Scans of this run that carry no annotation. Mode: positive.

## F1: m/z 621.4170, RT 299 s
Large [50-100%]: 621.4191
Medium [10-50%]: 247.9327 331.9579 393.9728 413.9771 455.9874 475.9946 477.9929 540.0057 558.0151

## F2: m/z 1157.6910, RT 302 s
Large [50-100%]: 556.3306 1157.6934
Medium [10-50%]: 232.0901 327.1646 356.2227 443.2549 538.3176 539.3362 858.4744 945.5330

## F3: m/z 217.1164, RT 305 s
Large [50-100%]: 126.9638 132.9237 153.9372 174.9477 179.9899

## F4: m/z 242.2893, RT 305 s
Large [50-100%]: 85.1025 187.0298 194.0019 201.8632 203.1369 235.2785

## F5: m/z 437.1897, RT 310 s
Large [50-100%]: 437.1934
Small [0-10%]: 122.0858 186.0773 191.1779 230.9975 367.1245 371.1680 381.1385 383.0138 411.9958

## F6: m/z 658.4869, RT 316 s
Large [50-100%]: 117.0900 175.1331
Medium [10-50%]: 99.0850 233.1741 234.1724 242.2883 291.2196 349.2635 367.2668 465.3432

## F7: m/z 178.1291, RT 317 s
Large [50-100%]: 91.0532 119.0495
Medium [10-50%]: 93.0680 136.9193 154.9408

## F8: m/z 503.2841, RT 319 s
Large [50-100%]: 503.2824
Medium [10-50%]: 153.0860 223.8846 363.0450 400.0219 487.5515
Small [0-10%]: 202.8659 415.2299 416.1855 455.4813

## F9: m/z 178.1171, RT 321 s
Large [50-100%]: 119.0490
Medium [10-50%]: 148.0913 153.9374 170.9475
Small [0-10%]: 91.0514 130.9668 131.9681

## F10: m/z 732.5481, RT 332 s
Large [50-100%]: 732.5508
Medium [10-50%]: 117.0866 147.0805 175.1363 234.1808 412.0792 551.0390 609.8223 637.9408 719.5171

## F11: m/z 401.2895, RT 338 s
Large [50-100%]: 401.2879
Medium [10-50%]: 399.2548
Small [0-10%]: 125.0173 133.9931 273.1387 316.9817 346.2784 351.8155 377.0044 378.0157

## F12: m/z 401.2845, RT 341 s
Large [50-100%]: 115.9586 399.2760 399.3374
Medium [10-50%]: 133.9669 162.9930 165.0335 181.0550 266.8050 311.9509 345.9948

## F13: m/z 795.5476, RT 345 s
Large [50-100%]: 795.5485
Small [0-10%]: 117.0872 144.9268 165.0165 477.2236 504.9579 537.8646 628.9831 731.0140 791.5894

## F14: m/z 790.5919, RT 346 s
Large [50-100%]: 117.0899 790.5983
Medium [10-50%]: 121.1019 161.0195 334.2407 424.0418 631.2448 769.4698 772.1182 788.5948

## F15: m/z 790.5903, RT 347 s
Large [50-100%]: 790.5970
Medium [10-50%]: 115.0509 118.0885 291.2255 342.8507 413.2485 437.1793 504.9835 609.8905 751.0115

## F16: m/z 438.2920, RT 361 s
Large [50-100%]: 438.2915
Medium [10-50%]: 80.9423
Small [0-10%]: 81.0290 99.0047 119.0888 175.1289 253.1450 283.1689 414.0703 436.1908

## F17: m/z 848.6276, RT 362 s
Large [50-100%]: 848.6363
Medium [10-50%]: 117.0884 175.1322 185.1674 233.1691 267.2107 465.3524 494.8121 682.9564 690.1768

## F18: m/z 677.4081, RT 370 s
Large [50-100%]: 677.4148
Small [0-10%]: 284.1962 449.0903 449.2851 502.3018 585.3958 615.0457 631.3895 674.4510 675.2039

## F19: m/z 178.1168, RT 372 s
Large [50-100%]: 178.1201
Medium [10-50%]: 107.0852 119.0455
Small [0-10%]: 91.0369 118.9176 149.0940 154.9325

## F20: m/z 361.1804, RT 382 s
Large [50-100%]: 361.1779
Medium [10-50%]: 251.7376 257.8561 263.2373
Small [0-10%]: 95.0814 193.9305 235.0947 331.7816 338.8291 359.2292

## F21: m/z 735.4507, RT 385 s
Large [50-100%]: 735.4483
Medium [10-50%]: 690.4484
Small [0-10%]: 171.0422 271.1179 325.2430 345.2587 437.1861 519.2807 558.0122 731.5015

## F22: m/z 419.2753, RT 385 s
Large [50-100%]: 419.2800
Medium [10-50%]: 113.0958 227.2121
Small [0-10%]: 159.1164 207.2144 210.2647 272.8514 361.8815 363.1687 417.3142

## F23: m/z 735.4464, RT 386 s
Large [50-100%]: 735.4550
Medium [10-50%]: 689.4405
Small [0-10%]: 87.0395 88.0464 138.9780 166.9404 199.0750 200.0702 361.1753 438.1952

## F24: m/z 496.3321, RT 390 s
Large [50-100%]: 496.3276
Medium [10-50%]: 476.3026 487.2381
Small [0-10%]: 133.0840 156.9649 184.8923 186.0747 437.2422 477.3127 494.3034

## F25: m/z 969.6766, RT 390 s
Large [50-100%]: 969.6757
Medium [10-50%]: 336.8874
Small [0-10%]: 87.0413 164.9329 237.1586 321.1836 375.1416 384.9756 441.9962 465.3562

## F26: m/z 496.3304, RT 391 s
Large [50-100%]: 496.3258
Small [0-10%]: 117.0922 123.1153 175.1310 203.1328 233.1854 255.1476 350.3345 432.8334 457.3461

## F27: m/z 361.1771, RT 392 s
Large [50-100%]: 361.1776
Small [0-10%]: 137.1180 184.8907 196.0345 224.8606 231.9940 320.9760 342.2542 357.7057 359.2539

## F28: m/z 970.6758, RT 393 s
Large [50-100%]: 970.6629
Medium [10-50%]: 125.0217 276.9236 286.9541 324.8752 445.2696 899.5731 925.1023 968.5103 968.5593

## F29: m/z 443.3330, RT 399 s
Large [50-100%]: 443.3364
Medium [10-50%]: 80.9516
Small [0-10%]: 109.0991 170.9657 188.1024 266.8334 283.1298 297.1193 385.2613 404.9982

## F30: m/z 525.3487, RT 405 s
Large [50-100%]: 525.3554
Medium [10-50%]: 101.0615 117.0918 175.1306 186.1243 509.4107
Small [0-10%]: 100.0758 226.0335 247.1110 466.3382

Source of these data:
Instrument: maXis
Study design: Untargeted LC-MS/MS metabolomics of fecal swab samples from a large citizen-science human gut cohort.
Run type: blank
Project: AmericanGut3K dataset
